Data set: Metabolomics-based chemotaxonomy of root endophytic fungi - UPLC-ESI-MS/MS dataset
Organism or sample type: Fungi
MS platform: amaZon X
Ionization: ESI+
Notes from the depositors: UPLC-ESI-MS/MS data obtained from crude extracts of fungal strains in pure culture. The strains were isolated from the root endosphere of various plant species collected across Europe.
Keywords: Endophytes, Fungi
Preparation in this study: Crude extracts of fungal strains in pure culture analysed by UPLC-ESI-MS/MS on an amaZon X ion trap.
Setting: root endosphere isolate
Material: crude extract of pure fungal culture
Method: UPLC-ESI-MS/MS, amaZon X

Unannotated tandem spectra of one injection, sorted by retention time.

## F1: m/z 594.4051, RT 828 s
m/z (Th), RA
184.048, 8
196.023, 3
198.042, 2
266.121, 9
278.142, 8
279.232, 5
280.154, 9
296.124, 100
297.104, 15
298.160, 15
312.119, 6
314.139, 33
315.186, 3
363.333, 4
364.394, 2
398.244, 3
418.208, 2
458.196, 3
508.339, 2
509.355, 2
526.317, 8
527.263, 4
540.321, 18
541.219, 4
558.332, 81
559.307, 24
576.292, 32
577.242, 10

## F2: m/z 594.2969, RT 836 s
m/z (Th), RA
184.053, 8
263.247, 5
265.040, 6
266.095, 9
278.147, 7
280.177, 9
281.176, 5
296.106, 100
297.114, 11
298.182, 10
312.018, 5
314.128, 31
315.103, 4
355.080, 4
363.274, 6
509.276, 7
511.173, 4
526.286, 5
527.435, 6
540.268, 21
541.297, 6
547.358, 3
558.302, 87
559.044, 9
559.360, 22
575.348, 9
576.316, 48
577.236, 40

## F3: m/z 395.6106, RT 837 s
m/z (Th), RA
185.080, 6
199.158, 5
201.087, 6
211.101, 7
223.063, 7
231.188, 4
241.157, 11
251.130, 27
252.162, 9
253.134, 9
269.168, 32
270.136, 6
271.156, 12
279.227, 4
283.154, 5
293.191, 34
294.191, 11
297.194, 8
307.205, 18
308.172, 5
311.220, 100
312.193, 18
325.186, 16
326.219, 5
335.216, 9
337.255, 12
377.265, 93
378.278, 27

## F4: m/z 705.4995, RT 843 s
m/z (Th), RA
223.216, 5
263.218, 5
335.199, 6
350.202, 13
351.208, 5
391.160, 6
407.281, 5
433.307, 4
435.298, 6
445.269, 6
463.232, 100
464.255, 22
475.218, 6
503.256, 5
515.302, 5
519.360, 16
533.290, 10
557.309, 19
575.312, 59
576.295, 16
577.290, 41
578.308, 9
599.355, 7
617.326, 96
618.349, 34
687.399, 27
688.493, 11
703.510, 8

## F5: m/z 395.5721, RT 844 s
m/z (Th), RA
149.069, 5
185.073, 9
201.019, 5
211.055, 7
227.098, 8
241.142, 12
251.157, 23
252.104, 10
253.198, 11
266.195, 4
269.175, 36
271.130, 18
283.110, 8
293.149, 33
293.337, 8
294.183, 13
297.109, 5
307.187, 17
311.191, 100
312.223, 10
325.206, 14
326.173, 4
335.249, 7
337.192, 6
349.285, 8
376.317, 7
377.264, 84
378.292, 24

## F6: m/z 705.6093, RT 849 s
m/z (Th), RA
263.113, 3
319.319, 2
350.170, 6
435.217, 6
445.280, 3
447.239, 17
448.201, 6
463.269, 12
464.273, 3
504.358, 3
519.361, 6
543.207, 3
545.365, 3
557.378, 5
558.356, 3
559.342, 17
560.348, 7
575.304, 23
576.348, 14
577.296, 100
578.293, 33
579.276, 4
617.319, 17
618.278, 5
669.441, 3
687.332, 4
688.411, 3
703.394, 2

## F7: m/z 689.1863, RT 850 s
m/z (Th), RA
350.235, 13
351.178, 7
375.239, 7
391.223, 11
403.261, 8
417.356, 7
515.367, 8
517.343, 8
519.346, 8
533.254, 7
535.275, 12
549.513, 9
557.385, 38
558.335, 24
559.272, 56
560.388, 17
561.353, 39
562.325, 13
563.311, 10
575.359, 8
599.357, 46
600.404, 12
601.310, 7
669.423, 34
670.352, 18
671.393, 25
672.345, 9
687.325, 100

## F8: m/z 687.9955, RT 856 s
m/z (Th), RA
319.292, 6
335.212, 6
336.200, 12
350.132, 17
375.217, 9
391.234, 8
445.238, 5
459.223, 11
463.297, 6
475.171, 5
488.328, 5
516.295, 7
517.342, 7
518.260, 5
547.383, 7
557.299, 38
558.305, 16
559.307, 100
560.343, 26
561.352, 13
563.228, 9
577.365, 7
599.269, 16
600.373, 8
601.357, 6
669.420, 37
670.436, 20
671.375, 8

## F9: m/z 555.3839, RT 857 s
m/z (Th), RA
235.004, 20
257.157, 21
272.053, 16
284.303, 16
296.091, 23
313.105, 16
334.943, 22
371.220, 18
390.086, 21
401.397, 27
443.304, 16
451.395, 28
455.801, 18
467.194, 29
473.319, 26
483.209, 17
493.236, 57
495.397, 19
498.203, 21
508.976, 16
509.366, 34
511.336, 41
512.251, 38
534.433, 17
536.310, 50
537.218, 20
538.511, 100
539.393, 26

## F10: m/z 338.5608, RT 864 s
m/z (Th), RA
109.122, 5
111.109, 5
114.090, 4
121.088, 6
125.132, 4
128.153, 4
135.090, 10
149.178, 11
153.127, 4
163.185, 10
165.096, 4
167.134, 3
177.168, 11
191.166, 8
195.125, 5
207.174, 4
219.179, 4
223.165, 5
226.158, 5
233.070, 5
240.169, 7
247.206, 8
268.226, 4
296.225, 6
303.277, 97
304.298, 20
321.254, 100
322.304, 26

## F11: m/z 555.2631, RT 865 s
m/z (Th), RA
261.084, 24
268.111, 20
271.054, 20
287.064, 33
296.062, 42
297.148, 19
298.238, 23
327.186, 25
355.960, 19
371.044, 22
381.359, 20
387.165, 23
397.193, 24
441.343, 25
449.131, 22
461.334, 21
467.229, 27
493.355, 24
509.236, 29
510.243, 26
511.227, 100
512.334, 22
535.211, 42
536.342, 21
537.320, 46
538.574, 37
539.361, 35
553.247, 21

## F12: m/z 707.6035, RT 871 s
m/z (Th), RA
262.991, 3
295.084, 3
319.301, 2
320.164, 3
335.318, 2
337.192, 4
351.090, 4
393.303, 2
405.217, 4
423.223, 14
424.164, 4
435.226, 10
436.206, 3
447.198, 5
504.394, 7
505.370, 3
519.367, 8
520.346, 4
535.350, 2
559.355, 15
560.359, 9
561.372, 2
577.285, 100
578.315, 40
579.311, 4
689.433, 5
690.431, 4
705.417, 7

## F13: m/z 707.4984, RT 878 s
m/z (Th), RA
350.197, 10
351.180, 14
375.221, 4
423.117, 4
435.247, 7
447.227, 16
448.213, 4
449.274, 4
516.176, 3
519.343, 6
539.324, 4
545.350, 10
559.364, 29
560.370, 8
561.389, 4
577.322, 100
578.313, 52
579.283, 10
587.308, 4
588.384, 3
607.299, 3
617.350, 5
663.290, 3
671.481, 8
672.422, 4
687.446, 4
689.388, 6
705.406, 23

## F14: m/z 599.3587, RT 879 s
m/z (Th), RA
294.064, 9
296.102, 100
297.122, 71
298.088, 32
299.053, 11
314.096, 14
316.132, 20
361.166, 9
400.263, 9
415.191, 12
418.334, 24
419.257, 24
432.189, 44
433.250, 35
436.327, 17
451.161, 8
475.150, 14
511.189, 18
554.474, 9
555.182, 30
561.352, 44
562.330, 36
579.360, 66
579.978, 17
580.273, 52
581.307, 26
582.472, 31
597.383, 12

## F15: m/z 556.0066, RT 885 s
m/z (Th), RA
222.125, 16
235.022, 16
302.202, 24
313.053, 34
327.183, 14
333.056, 40
367.116, 15
371.207, 29
387.190, 17
393.366, 22
403.428, 18
430.272, 14
431.086, 20
449.376, 16
484.366, 17
493.175, 19
508.433, 17
509.619, 16
510.899, 17
511.204, 76
512.286, 37
513.303, 15
536.503, 18
536.791, 17
537.349, 100
537.644, 14
538.468, 19
539.265, 27

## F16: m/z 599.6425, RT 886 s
m/z (Th), RA
296.092, 20
298.009, 13
341.022, 8
371.088, 15
375.328, 9
400.450, 12
405.117, 9
415.299, 13
418.263, 20
423.213, 13
432.169, 26
433.179, 13
436.307, 100
437.387, 29
480.223, 22
481.215, 13
551.461, 11
555.184, 23
556.205, 13
561.926, 32
562.307, 12
575.178, 12
579.942, 9
580.150, 11
580.341, 12
581.415, 24
582.062, 22
583.386, 13

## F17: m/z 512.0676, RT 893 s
m/z (Th), RA
163.053, 20
228.285, 32
256.322, 74
257.176, 33
266.221, 32
283.154, 97
284.205, 32
311.292, 40
327.087, 72
336.207, 24
343.110, 51
349.835, 22
379.198, 55
423.236, 19
451.550, 20
453.449, 20
455.253, 20
457.388, 19
465.150, 40
466.346, 32
467.087, 100
467.243, 22
469.282, 20
476.110, 48
492.313, 36
493.345, 57
495.265, 34
496.342, 23

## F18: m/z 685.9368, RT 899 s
m/z (Th), RA
210.094, 17
220.991, 12
289.195, 13
379.304, 16
424.772, 20
454.490, 13
497.053, 14
515.285, 25
531.303, 15
532.335, 13
543.303, 17
555.357, 28
556.211, 15
558.104, 14
559.315, 20
561.261, 23
572.185, 23
597.178, 13
598.178, 22
599.331, 100
632.699, 12
647.545, 14
665.117, 20
668.270, 53
669.371, 46
676.384, 23
682.648, 22
683.338, 51

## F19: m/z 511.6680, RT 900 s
m/z (Th), RA
176.886, 32
256.216, 99
257.234, 25
283.088, 100
283.352, 37
284.300, 62
303.018, 34
311.292, 42
327.144, 45
333.179, 28
343.012, 31
369.157, 49
370.948, 23
383.270, 25
397.201, 30
453.221, 25
464.204, 28
465.221, 58
466.311, 26
467.141, 82
468.215, 47
469.222, 37
471.333, 25
492.073, 26
492.352, 46
493.422, 40
494.361, 24
495.299, 40

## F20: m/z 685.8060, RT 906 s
m/z (Th), RA
291.272, 24
333.178, 22
339.087, 36
389.149, 18
401.246, 39
421.147, 17
473.178, 21
474.242, 17
515.397, 15
517.178, 40
531.334, 57
545.272, 28
599.205, 58
599.498, 38
600.144, 38
614.147, 17
622.366, 21
625.147, 36
629.460, 17
640.427, 50
644.428, 15
666.647, 87
667.678, 27
668.289, 26
668.495, 21
669.085, 32
669.333, 100
670.179, 19

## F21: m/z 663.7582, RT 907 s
m/z (Th), RA
336.215, 2
449.327, 1
495.261, 18
496.265, 16
497.255, 5
531.178, 1
550.461, 1
551.283, 81
551.842, 2
552.249, 35
553.268, 4
607.298, 100
607.843, 1
608.322, 23
609.326, 2

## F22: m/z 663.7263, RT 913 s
m/z (Th), RA
336.135, 3
449.265, 2
481.158, 2
489.351, 4
490.348, 2
491.386, 6
492.383, 2
495.246, 25
496.228, 19
497.251, 4
503.425, 2
506.185, 2
533.165, 3
549.273, 5
550.382, 2
551.265, 92
552.309, 51
553.313, 7
565.305, 2
575.294, 8
576.361, 2
607.310, 100
608.307, 29
609.302, 5
644.396, 4
645.489, 5
646.294, 2
647.273, 2

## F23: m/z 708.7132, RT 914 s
m/z (Th), RA
352.114, 3
463.415, 1
495.270, 1
551.298, 5
552.236, 4
580.205, 1
607.307, 34
608.311, 16
608.696, 2
609.476, 2
616.303, 2
639.507, 1
640.378, 2
663.422, 100
663.873, 2
664.378, 32
706.421, 4

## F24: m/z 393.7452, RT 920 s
m/z (Th), RA
134.070, 10
169.024, 2
171.107, 4
187.116, 2
195.096, 3
197.142, 3
199.091, 8
211.161, 8
213.143, 3
225.112, 5
227.120, 5
235.143, 2
241.117, 4
249.092, 4
251.096, 5
253.091, 5
265.121, 2
267.136, 18
268.153, 100
269.156, 43
270.083, 4
283.277, 2
309.159, 8
322.170, 7
323.254, 5
335.200, 18
336.250, 3
375.265, 8

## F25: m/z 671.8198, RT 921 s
m/z (Th), RA
319.258, 8
335.199, 53
375.210, 15
391.237, 23
418.172, 10
431.313, 8
471.344, 11
489.269, 9
501.232, 7
502.377, 9
503.260, 14
519.346, 20
529.234, 8
531.311, 24
541.306, 50
542.364, 100
543.315, 91
544.325, 21
559.356, 92
560.362, 22
571.196, 14
583.347, 84
584.261, 12
615.404, 15
616.377, 9
653.436, 78
654.414, 75
655.499, 16

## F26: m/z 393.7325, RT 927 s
m/z (Th), RA
134.079, 26
171.042, 3
173.049, 8
199.038, 6
211.064, 8
212.102, 4
213.105, 5
227.104, 4
251.144, 12
252.112, 5
253.156, 8
265.083, 5
267.187, 30
268.140, 100
269.130, 47
270.208, 8
277.174, 4
283.159, 4
295.117, 4
297.263, 4
309.284, 7
310.309, 4
322.247, 7
323.181, 17
335.208, 17
336.207, 5
375.186, 7
377.251, 10

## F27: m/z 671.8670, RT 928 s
m/z (Th), RA
317.121, 3
319.115, 3
335.197, 13
336.100, 4
391.199, 9
431.208, 5
445.295, 4
449.312, 5
489.324, 5
502.384, 3
507.459, 3
517.254, 4
532.265, 4
533.378, 3
542.274, 15
542.440, 7
543.302, 100
544.332, 30
545.276, 7
559.363, 7
560.266, 6
571.312, 3
583.356, 12
584.374, 8
653.003, 8
653.450, 21
654.388, 11
655.387, 3

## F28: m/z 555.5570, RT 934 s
m/z (Th), RA
235.159, 17
249.241, 12
259.035, 9
281.112, 17
298.282, 19
303.159, 11
327.156, 33
347.147, 13
367.144, 12
371.166, 27
403.244, 10
405.277, 13
420.242, 12
422.241, 12
423.157, 15
427.382, 19
449.398, 14
467.174, 18
509.348, 15
511.213, 100
512.119, 14
526.305, 13
536.400, 15
537.186, 13
537.501, 17
539.134, 17
539.336, 33
553.239, 11

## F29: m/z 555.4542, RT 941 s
m/z (Th), RA
214.995, 33
221.959, 22
256.991, 36
301.045, 42
307.178, 21
311.212, 53
313.229, 24
317.081, 29
327.142, 23
335.083, 37
366.929, 23
371.075, 26
383.174, 25
405.286, 24
437.214, 24
449.152, 51
467.124, 39
491.210, 35
493.296, 61
509.312, 26
511.237, 100
512.226, 42
523.241, 25
535.147, 23
536.372, 27
537.140, 26
537.402, 45
539.308, 57

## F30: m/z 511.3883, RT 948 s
m/z (Th), RA
239.056, 30
256.181, 35
259.078, 28
283.123, 100
303.162, 27
309.084, 16
327.183, 62
343.154, 55
371.094, 16
377.204, 19
378.022, 23
398.084, 16
418.741, 18
425.035, 17
428.160, 15
446.137, 19
449.260, 21
455.272, 21
464.197, 17
465.263, 87
466.360, 18
467.145, 39
467.929, 19
491.354, 68
492.365, 31
493.239, 81
495.357, 77
509.200, 22

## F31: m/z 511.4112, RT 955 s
m/z (Th), RA
256.264, 19
259.021, 13
261.053, 12
283.154, 92
284.263, 15
303.090, 13
316.241, 17
317.075, 12
327.220, 54
343.103, 32
361.139, 19
371.083, 12
372.119, 11
382.959, 12
383.260, 11
405.143, 14
423.200, 22
425.148, 13
449.183, 12
465.245, 20
466.300, 17
467.166, 72
491.367, 100
491.850, 12
492.357, 15
493.328, 44
495.388, 42
502.339, 17

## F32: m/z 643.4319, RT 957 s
m/z (Th), RA
259.086, 12
281.017, 15
284.230, 24
361.123, 14
384.298, 21
399.217, 16
465.320, 19
467.164, 22
471.307, 30
473.095, 54
474.260, 20
475.232, 41
476.198, 21
487.396, 20
493.304, 27
507.231, 12
508.773, 14
517.372, 17
537.165, 15
555.256, 24
556.306, 16
557.238, 19
573.612, 14
587.324, 16
599.232, 100
625.388, 84
626.438, 18
641.459, 54

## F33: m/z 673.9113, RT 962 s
m/z (Th), RA
335.174, 30
336.180, 7
337.220, 6
375.165, 6
391.223, 19
392.295, 6
433.299, 6
449.238, 8
503.382, 15
504.415, 9
533.296, 11
534.418, 6
542.324, 9
543.364, 46
544.352, 100
545.381, 40
555.339, 8
561.361, 40
562.335, 9
573.317, 9
584.285, 7
585.381, 83
586.411, 28
601.490, 8
617.426, 8
655.452, 84
656.477, 54
657.459, 16

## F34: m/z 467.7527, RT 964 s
m/z (Th), RA
135.156, 30
147.186, 37
151.120, 28
155.131, 60
184.084, 27
184.991, 36
239.045, 100
259.062, 45
283.091, 91
310.990, 31
314.113, 38
317.053, 27
340.334, 29
341.319, 53
349.055, 27
355.036, 41
361.058, 28
377.085, 35
405.098, 39
421.094, 48
421.365, 82
423.134, 95
426.449, 34
437.147, 27
449.397, 46
450.208, 76
451.124, 93
451.416, 74

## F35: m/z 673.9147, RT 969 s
m/z (Th), RA
335.169, 17
336.124, 8
337.193, 4
350.209, 5
391.178, 13
392.262, 5
420.311, 4
435.259, 5
449.176, 5
504.356, 6
505.338, 7
521.317, 4
533.348, 6
543.411, 23
544.372, 66
545.393, 100
546.307, 26
547.387, 4
561.441, 19
562.318, 9
563.203, 6
573.379, 5
585.378, 36
586.377, 18
617.431, 7
655.435, 52
656.493, 23
657.405, 7

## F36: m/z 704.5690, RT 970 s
m/z (Th), RA
210.175, 2
232.104, 15
233.075, 3
250.148, 3
268.175, 1
350.176, 100
351.155, 17
368.186, 12
370.243, 2
419.194, 1
421.334, 1
447.259, 2
477.273, 18
478.227, 4
479.238, 1
495.181, 2
520.335, 1
545.361, 6
546.357, 5
555.063, 1
556.204, 1
577.268, 86
578.246, 21
579.293, 5
591.275, 4
649.272, 1
657.493, 4
685.423, 2

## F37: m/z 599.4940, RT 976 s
m/z (Th), RA
309.334, 10
330.944, 18
373.200, 11
387.178, 10
406.105, 9
408.116, 13
433.264, 100
440.126, 11
450.304, 9
467.257, 22
470.189, 22
493.104, 11
493.368, 10
495.398, 9
511.083, 10
512.222, 8
537.204, 10
539.363, 20
543.463, 10
555.201, 65
556.183, 26
567.304, 9
580.264, 10
581.213, 12
581.438, 19
581.702, 14
582.683, 22
583.252, 12

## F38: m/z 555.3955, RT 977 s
m/z (Th), RA
213.010, 45
217.011, 32
222.128, 27
281.111, 41
311.154, 32
315.366, 25
326.240, 26
327.143, 38
371.153, 91
381.255, 53
385.114, 32
387.083, 100
405.213, 38
423.182, 67
427.185, 53
453.070, 39
467.211, 60
468.187, 28
493.122, 31
494.143, 38
511.208, 84
512.249, 29
536.990, 42
537.267, 39
539.303, 28
551.319, 61
553.226, 60
553.505, 50

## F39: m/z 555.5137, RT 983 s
m/z (Th), RA
222.115, 20
248.210, 21
256.085, 25
298.332, 26
301.179, 22
314.084, 24
327.151, 43
361.139, 23
367.050, 22
372.938, 33
386.695, 44
421.209, 20
423.223, 46
447.178, 49
449.035, 33
467.320, 45
471.162, 22
494.338, 31
495.243, 26
510.359, 21
511.242, 100
511.471, 27
512.250, 32
536.258, 48
536.488, 51
537.343, 57
538.213, 21
539.262, 65

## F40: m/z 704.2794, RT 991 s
m/z (Th), RA
210.145, 4
232.102, 20
233.077, 3
250.117, 5
350.161, 95
351.146, 13
352.184, 3
368.230, 10
369.096, 3
419.109, 2
477.270, 24
478.255, 5
495.213, 2
531.283, 2
532.382, 2
533.239, 2
555.252, 6
569.354, 4
570.482, 2
577.268, 100
578.229, 15
579.296, 3
590.133, 2
591.257, 2
659.460, 2
684.446, 4
685.462, 4
690.835, 2

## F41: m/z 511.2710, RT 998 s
m/z (Th), RA
177.023, 41
256.282, 27
257.108, 25
283.131, 100
327.144, 72
343.149, 44
366.992, 27
369.043, 27
371.084, 72
409.147, 27
423.178, 33
431.163, 27
437.766, 29
439.198, 29
439.651, 31
440.257, 60
442.725, 36
446.223, 33
458.727, 41
459.233, 33
465.332, 70
467.216, 87
493.152, 49
493.413, 65
495.324, 91
500.225, 60
500.758, 35
509.320, 31

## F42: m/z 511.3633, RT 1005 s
m/z (Th), RA
240.996, 13
256.231, 14
283.146, 74
284.197, 17
303.019, 17
313.188, 12
327.185, 100
343.071, 65
369.209, 12
371.117, 15
379.202, 18
390.991, 15
405.240, 15
411.126, 12
413.141, 14
438.132, 16
439.208, 13
447.960, 12
459.793, 16
465.184, 28
466.025, 13
467.265, 49
468.221, 11
492.438, 19
494.408, 17
495.129, 15
500.289, 18
509.370, 13

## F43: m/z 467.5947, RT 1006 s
m/z (Th), RA
147.084, 17
149.132, 18
177.128, 19
189.221, 25
191.078, 19
198.988, 16
229.244, 15
239.067, 45
242.834, 15
259.116, 41
283.137, 68
300.679, 19
311.031, 24
322.085, 14
355.018, 37
361.158, 22
367.251, 17
409.296, 23
420.828, 55
421.227, 100
422.252, 39
423.193, 74
425.185, 18
449.307, 54
451.362, 61
463.244, 48
464.350, 36
465.424, 15

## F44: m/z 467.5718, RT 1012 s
m/z (Th), RA
135.022, 17
137.126, 20
149.148, 20
155.095, 40
175.153, 31
215.134, 21
222.058, 19
239.150, 93
259.075, 27
283.142, 33
311.098, 35
313.234, 46
317.111, 30
332.147, 17
355.017, 46
371.178, 30
405.197, 28
408.803, 15
421.259, 100
423.203, 80
424.071, 28
426.392, 15
430.241, 17
442.772, 15
449.224, 35
450.349, 21
451.416, 53
465.116, 15

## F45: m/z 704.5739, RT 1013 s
m/z (Th), RA
210.142, 1
232.114, 16
233.113, 5
234.031, 2
250.099, 4
350.134, 100
351.184, 21
352.173, 4
364.190, 3
368.164, 11
431.491, 2
477.224, 20
478.203, 4
479.211, 2
491.446, 2
492.285, 2
531.396, 3
545.240, 3
556.323, 2
577.257, 93
578.286, 18
579.176, 3
591.245, 2
657.512, 2
659.503, 2
684.538, 4
685.380, 4
687.318, 1

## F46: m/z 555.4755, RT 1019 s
m/z (Th), RA
176.972, 14
223.053, 14
259.991, 16
283.160, 14
285.334, 13
289.116, 13
301.221, 13
327.229, 32
347.176, 21
371.133, 34
380.147, 14
386.974, 32
405.142, 19
423.047, 23
429.235, 19
450.366, 15
465.207, 16
467.087, 21
493.306, 27
499.458, 14
509.163, 19
511.233, 100
511.970, 41
536.420, 77
537.251, 29
539.041, 32
539.360, 17
540.351, 15

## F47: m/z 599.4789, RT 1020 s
m/z (Th), RA
317.129, 13
325.147, 13
335.078, 14
343.326, 15
391.109, 22
405.092, 13
423.190, 43
424.221, 31
432.264, 11
467.335, 21
469.147, 76
470.117, 12
493.112, 12
505.316, 12
535.402, 19
537.223, 15
538.310, 16
541.023, 12
551.273, 10
553.329, 12
555.219, 100
556.296, 22
570.272, 10
580.279, 15
581.254, 24
583.523, 11
597.194, 11
597.496, 12

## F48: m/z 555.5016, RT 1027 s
m/z (Th), RA
254.928, 12
259.081, 11
313.300, 16
327.100, 34
339.054, 11
357.190, 8
371.059, 8
405.206, 13
419.279, 9
423.111, 19
428.435, 9
429.300, 13
449.274, 14
465.201, 14
467.163, 13
471.082, 21
506.147, 10
509.302, 23
509.461, 9
511.209, 100
512.222, 14
526.616, 9
536.543, 20
537.275, 26
538.201, 18
538.534, 18
539.088, 24
539.430, 28

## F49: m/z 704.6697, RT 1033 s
m/z (Th), RA
210.139, 3
232.045, 10
233.106, 3
233.945, 1
235.109, 1
250.088, 4
268.228, 1
350.130, 100
351.192, 17
352.153, 3
364.268, 1
368.148, 5
369.133, 2
477.243, 26
478.220, 4
495.131, 3
515.353, 1
518.306, 2
533.341, 1
555.230, 4
577.267, 97
578.258, 19
579.242, 2
593.142, 1
626.241, 2
657.180, 1
684.363, 2

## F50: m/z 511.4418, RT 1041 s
m/z (Th), RA
213.028, 39
265.022, 31
283.104, 65
303.060, 51
327.139, 69
343.103, 73
351.049, 59
367.170, 52
371.072, 31
405.497, 32
430.711, 32
431.678, 31
438.234, 74
438.798, 56
450.273, 28
459.234, 51
465.149, 35
467.236, 100
468.772, 34
479.669, 57
491.391, 94
494.421, 33
495.257, 82
495.462, 30
500.686, 56
501.284, 69
501.774, 37
509.374, 36

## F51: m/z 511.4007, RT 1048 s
m/z (Th), RA
199.011, 21
283.194, 62
303.094, 34
324.272, 18
327.146, 61
337.163, 19
343.132, 46
355.198, 19
369.120, 17
389.152, 22
411.268, 21
423.243, 47
424.277, 33
429.720, 33
438.206, 100
438.706, 72
439.214, 90
439.657, 67
440.090, 18
465.356, 33
467.241, 47
491.299, 27
493.247, 35
494.257, 20
495.246, 46
500.324, 45
500.755, 33
509.245, 30
